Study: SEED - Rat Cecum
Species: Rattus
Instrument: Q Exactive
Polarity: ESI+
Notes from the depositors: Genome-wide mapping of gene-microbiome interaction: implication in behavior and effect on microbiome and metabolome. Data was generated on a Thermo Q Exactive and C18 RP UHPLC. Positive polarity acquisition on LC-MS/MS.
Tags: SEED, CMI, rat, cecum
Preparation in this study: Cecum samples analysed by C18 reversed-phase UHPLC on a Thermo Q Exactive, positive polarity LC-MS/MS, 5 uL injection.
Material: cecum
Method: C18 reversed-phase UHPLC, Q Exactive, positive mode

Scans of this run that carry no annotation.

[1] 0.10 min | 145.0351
s [over 33%]: 122.019
m [8 to 33%]: 84.960; 121.966
w [up to 8%]: 97.008

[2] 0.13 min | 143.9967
s [over 33%]: 84.960; 122.019
m [8 to 33%]: 97.008; 102.970; 120.023
w [up to 8%]: 78.997; 102.013; 102.948; 120.981; 121.966

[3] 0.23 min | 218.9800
s [over 33%]: 218.984
m [8 to 33%]: 190.989; 200.973
w [up to 8%]: 84.081; 84.960; 102.970; 116.988; 134.999; 153.010; 159.051; 162.994; 172.978; 182.961; 191.990; 201.974

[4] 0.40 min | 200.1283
s [over 33%]: 72.081; 84.081; 98.096; 200.125
m [8 to 33%]: 58.066; 70.065; 74.097; 86.096; 114.066; 126.055; 128.107; 136.076; 154.086; 154.097; 163.086; 182.093
w [up to 8%]: 72.045; 84.044; 85.029; 86.060; 87.044; 96.044; 98.975; 100.076; 108.045; 110.060; 112.076; 128.082; 129.102; 140.071; 144.065; 154.122; 155.118; 181.097; 182.045; 182.079

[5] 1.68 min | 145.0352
s [over 33%]: 122.019
m [8 to 33%]: 84.960; 121.966
w [up to 8%]: 62.929; 97.007; 104.008

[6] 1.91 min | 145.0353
s [over 33%]: 122.019
m [8 to 33%]: 84.960; 121.966
w [up to 8%]: 97.008; 104.009

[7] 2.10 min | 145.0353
s [over 33%]: 122.019
m [8 to 33%]: 84.960; 97.008; 121.966
w [up to 8%]: 62.929; 104.009

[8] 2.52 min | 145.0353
s [over 33%]: 122.019
m [8 to 33%]: 84.960; 97.008; 121.966
w [up to 8%]: 62.930; 104.009

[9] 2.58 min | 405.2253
s [over 33%]: 405.225
m [8 to 33%]: 387.213
w [up to 8%]: 65.067; 70.066; 148.916; 175.107; 183.107

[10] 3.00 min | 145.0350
s [over 33%]: 122.019
m [8 to 33%]: 121.966
w [up to 8%]: 62.929; 84.960; 97.007; 103.955; 104.009; 105.070; 117.070; 118.065; 123.022

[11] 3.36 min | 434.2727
s [over 33%]: 434.272
m [8 to 33%]: 154.069
w [up to 8%]: 110.096; 117.872; 237.215; 340.855

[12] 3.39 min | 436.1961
s [over 33%]: 62.060; 193.086
m [8 to 33%]: 133.065; 194.092
w [up to 8%]: 78.095; 315.684

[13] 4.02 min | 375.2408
s [over 33%]: 375.243
m [8 to 33%]: 88.076; 182.909
w [up to 8%]: 69.877

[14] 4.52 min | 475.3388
s [over 33%]: 475.339
m [8 to 33%]: 433.282
w [up to 8%]: 73.099; 89.057; 125.009; 459.011; 470.013

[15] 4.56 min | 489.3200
s [over 33%]: 80.948; 489.318
m [8 to 33%]: 191.143; 192.146; 447.241; 465.250; 466.256
w [up to 8%]: 56.957; 89.901

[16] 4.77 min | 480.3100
s [over 33%]: 75.026
m [8 to 33%]: 92.053; 235.149; 317.227; 335.237; 444.295; 462.303
w [up to 8%]: 62.009; 227.143; 244.847; 252.229; 306.215; 311.251; 353.250; 378.458; 468.268; 480.312

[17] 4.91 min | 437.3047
s [over 33%]: 95.085; 107.085; 119.086; 145.101; 149.133; 159.117; 173.132; 175.148; 185.132; 187.148; 437.302
m [8 to 33%]: 81.070; 93.070; 109.101; 121.101; 123.117; 131.085; 133.101; 135.117; 147.117; 157.101; 161.132; 163.148; 171.116; 189.163; 199.148; 201.163; 231.136; 233.154; 419.293
w [up to 8%]: 160.120; 183.117; 203.143; 203.179; 207.139; 213.164

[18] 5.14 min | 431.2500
s [over 33%]: 413.236; 431.246
m [8 to 33%]: 75.026; 80.948; 190.862; 266.751
w [up to 8%]: 94.049; 276.749; 280.049

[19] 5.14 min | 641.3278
s [over 33%]: 212.066; 224.066; 337.149
m [8 to 33%]: 315.167; 349.150
w [up to 8%]: 225.069; 338.153

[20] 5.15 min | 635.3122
s [over 33%]: 349.143
m [8 to 33%]: 224.059; 331.136; 350.147; 367.154; 510.227
w [up to 8%]: 138.061; 169.928; 180.103; 206.049; 242.071; 254.070; 343.139; 361.142; 385.145; 394.991; 456.217; 457.218

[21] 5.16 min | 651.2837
s [over 33%]: 180.102; 365.116
m [8 to 33%]: 347.105; 359.103
w [up to 8%]: 64.007; 85.008; 102.072; 187.053; 277.025; 366.120

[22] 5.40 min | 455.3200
s [over 33%]: 413.266; 414.270
m [8 to 33%]: 415.274
w [up to 8%]: 81.070; 95.086; 119.086; 121.101; 173.132; 185.132; 199.149; 437.303

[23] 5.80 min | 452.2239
s [over 33%]: 411.198; 429.208
m [8 to 33%]: 430.208
w [up to 8%]: 77.023; 77.091; 111.938; 130.924; 257.180; 307.114; 335.146; 401.344; 409.181; 412.201

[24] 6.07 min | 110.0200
s [over 33%]: 87.004
m [8 to 33%]: 77.999; 96.009
w [up to 8%]: 67.055; 72.937; 81.070; 86.006; 90.948

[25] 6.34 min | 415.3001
s [over 33%]: 115.036; 415.303
m [8 to 33%]: 273.222
w [up to 8%]: 71.989; 119.085; 255.211; 382.851; 397.310

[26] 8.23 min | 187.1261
s [over 33%]: 88.022; 122.964; 187.124
m [8 to 33%]: 83.086; 123.964; 145.981
w [up to 8%]: 54.981; 75.974

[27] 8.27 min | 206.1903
s [over 33%]: 115.964; 206.190
m [8 to 33%]: 113.963; 133.975; 165.991; 184.001
w [up to 8%]: 80.948; 114.965; 116.972; 131.974; 147.855; 156.991

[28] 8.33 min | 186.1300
s [over 33%]: 121.966; 122.964; 186.128
m [8 to 33%]: 88.022
w [up to 8%]: 60.011; 83.086; 144.984; 145.981

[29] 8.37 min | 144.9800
s [over 33%]: 121.966
m [8 to 33%]: 62.929; 103.955
w [up to 8%]: 144.982

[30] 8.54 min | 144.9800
s [over 33%]: 121.966
m [8 to 33%]: 62.929; 103.956
w [up to 8%]: 144.982

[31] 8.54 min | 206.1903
s [over 33%]: 115.964; 206.190
m [8 to 33%]: 113.964; 133.975; 165.991; 184.002
w [up to 8%]: 114.965; 116.972; 131.974; 156.991

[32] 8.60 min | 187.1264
s [over 33%]: 88.021; 122.965; 187.122
m [8 to 33%]: 83.086; 123.965
w [up to 8%]: 70.910; 77.903; 145.980; 161.987

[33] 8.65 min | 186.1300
s [over 33%]: 121.966; 122.964; 186.127
m [8 to 33%]: 88.022; 120.965
w [up to 8%]: 62.929; 63.943

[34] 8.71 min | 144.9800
s [over 33%]: 121.966
m [8 to 33%]: 62.929; 103.955
w [up to 8%]: 144.982

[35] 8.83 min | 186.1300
s [over 33%]: 186.128
m [8 to 33%]: 88.022; 121.966; 122.964
w [up to 8%]: 77.001; 171.105

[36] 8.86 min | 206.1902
s [over 33%]: 115.964; 206.190
m [8 to 33%]: 113.963; 133.975
w [up to 8%]: 114.966; 116.972; 131.974; 138.980; 148.112; 165.113; 165.991; 184.002

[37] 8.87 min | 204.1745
s [over 33%]: 113.964; 131.974; 204.175
m [8 to 33%]: 154.990
w [up to 8%]: 72.937; 90.948; 112.966

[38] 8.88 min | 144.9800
s [over 33%]: 121.966
m [8 to 33%]: 62.929; 103.956
w [up to 8%]: 144.982

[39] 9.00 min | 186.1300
s [over 33%]: 186.128
m [8 to 33%]: 88.022; 121.966; 122.964
w [up to 8%]: 120.965; 145.980; 157.050

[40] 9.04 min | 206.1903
s [over 33%]: 115.964; 206.190
m [8 to 33%]: 113.964; 133.975; 165.991; 184.001
w [up to 8%]: 114.965; 116.972; 131.974; 132.976
